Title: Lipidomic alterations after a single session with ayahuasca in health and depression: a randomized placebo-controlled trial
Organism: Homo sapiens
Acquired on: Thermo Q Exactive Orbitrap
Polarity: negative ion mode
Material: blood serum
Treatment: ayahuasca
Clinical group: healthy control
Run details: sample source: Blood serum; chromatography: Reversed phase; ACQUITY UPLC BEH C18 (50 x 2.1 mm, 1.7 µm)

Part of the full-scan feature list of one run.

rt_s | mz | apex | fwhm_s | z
4 | 125.8996 | 1.6e5 | 10 | -
4 | 504.8303 | 8.1e4 | 4 | -
5 | 209.9383 | 1.3e5 | 18 | -
5 | 113.0608 | 1.0e5 | 12 | -
6 | 273.1344 | 1.6e5 | 22 | -
6 | 225.1131 | 1.0e5 | 11 | -
6 | 503.0301 | 9.7e4 | 4 | -
6 | 174.9923 | 7.8e4 | 4 | -
7 | 610.7899 | 1.0e5 | 6 | -
7 | 271.9251 | 9.3e4 | 7 | -
8 | 465.4310 | 1.2e5 | 5 | -
8 | 579.5355 | 1.1e5 | 3 | -
8 | 227.1289 | 1.1e5 | 38 | -
8 | 325.3112 | 1.0e5 | 4 | -
8 | 330.8417 | 9.8e4 | 4 | -
8 | 259.1551 | 9.6e4 | 17 | -
8 | 339.3267 | 9.5e4 | 8 | -
8 | 132.9543 | 8.7e4 | 7 | -
8 | 163.0247 | 3.0e5 | 10 | -
8 | 174.9374 | 2.9e5 | 7 | -
8 | 268.9461 | 1.1e5 | 5 | -
8 | 360.9385 | 1.0e5 | 4 | -
8 | 578.1286 | 9.5e4 | 6 | -
8 | 285.1342 | 8.8e4 | 6 | -
8 | 199.0068 | 8.7e4 | 11 | -
8 | 282.9623 | 7.6e4 | 4 | -
9 | 330.8923 | 4.0e5 | 6 | -
9 | 210.9387 | 3.8e5 | 4 | -
9 | 408.8691 | 3.6e5 | 7 | -
9 | 418.9076 | 2.6e5 | 5 | -
9 | 346.9230 | 2.2e5 | 6 | -
9 | 504.8572 | 1.6e5 | 11 | -
9 | 108.9964 | 1.1e5 | 10 | -
9 | 196.9759 | 1.1e5 | 6 | -
9 | 261.0978 | 1.0e5 | 12 | -
9 | 183.0662 | 8.3e4 | 7 | -
10 | 340.9304 | 3.6e5 | 6 | -
10 | 191.0197 | 2.9e5 | 6 | -
10 | 216.9092 | 2.4e5 | 6 | -
10 | 262.9533 | 1.9e5 | 5 | -
10 | 217.0349 | 1.2e5 | 11 | -
10 | 255.1236 | 1.1e5 | 8 | -
10 | 289.0930 | 1.1e5 | 10 | -
10 | 223.0284 | 9.4e4 | 13 | -
10 | 169.0504 | 9.2e4 | 7 | -
10 | 259.9159 | 8.1e4 | 15 | -
11 | 312.9064 | 1.1e5 | 20 | -
11 | 315.1812 | 9.6e4 | 6 | -
11 | 327.2538 | 9.1e4 | 6 | -
11 | 257.1395 | 1.4e5 | 36 | -
11 | 233.1030 | 8.0e4 | 16 | -
11 | 147.9465 | 8.0e4 | 7 | -
12 | 412.8405 | 2.0e5 | 13 | -
12 | 532.8883 | 1.3e5 | 12 | -
12 | 221.8004 | 1.3e5 | 27 | -
12 | 216.0086 | 8.3e4 | 7 | -
12 | 153.0920 | 7.9e4 | 8 | -
13 | 117.9287 | 1.6e5 | 18 | -
13 | 219.0874 | 1.2e5 | 14 | -
13 | 208.8533 | 1.1e5 | 9 | -
13 | 334.8634 | 9.7e4 | 20 | -
13 | 311.2953 | 9.1e4 | 11 | -
13 | 290.9133 | 2.5e5 | 14 | -
13 | 225.7957 | 9.3e4 | 14 | -
14 | 132.9001 | 1.0e5 | 6 | -
14 | 165.0406 | 1.0e5 | 8 | -
14 | 229.1444 | 8.0e4 | 12 | -
15 | 333.1552 | 1.2e5 | 12 | -
15 | 410.8169 | 1.1e5 | 12 | -
15 | 390.9131 | 9.4e4 | 6 | -
15 | 196.9099 | 8.6e4 | 7 | -
15 | 632.7717 | 8.4e4 | 4 | -
15 | 472.8072 | 8.0e4 | 6 | -
16 | 196.9027 | 2.9e5 | 17 | -
16 | 388.8794 | 1.3e5 | 17 | -
16 | 127.8973 | 1.0e5 | 25 | -
16 | 286.8986 | 1.7e5 | 11 | -
16 | 135.8947 | 1.7e5 | 12 | -
16 | 209.0164 | 8.9e4 | 8 | -
16 | 250.9350 | 8.5e4 | 7 | -
16 | 289.1291 | 8.2e4 | 8 | -
17 | 273.8831 | 3.4e5 | 15 | -
17 | 522.8406 | 3.4e5 | 22 | 1
17 | 125.9000 | 2.2e5 | 14 | -
17 | 337.8931 | 2.0e5 | 20 | -
17 | 408.9328 | 1.6e5 | 24 | -
17 | 600.8183 | 1.3e5 | 18 | -
17 | 351.8600 | 1.2e5 | 17 | -
17 | 138.8601 | 1.1e5 | 13 | -
17 | 199.0527 | 9.7e4 | 38 | -
17 | 353.9479 | 8.8e4 | 4 | -
17 | 294.1792 | 8.5e4 | 5 | -
17 | 249.1496 | 8.1e4 | 6 | -
17 | 118.0411 | 7.9e4 | 6 | -
18 | 192.9112 | 2.9e5 | 14 | -
18 | 450.8431 | 2.1e5 | 24 | -
18 | 294.8957 | 1.7e5 | 6 | -
18 | 446.8607 | 1.6e5 | 22 | -
18 | 415.8705 | 1.2e5 | 20 | -
18 | 413.8240 | 1.0e5 | 20 | -
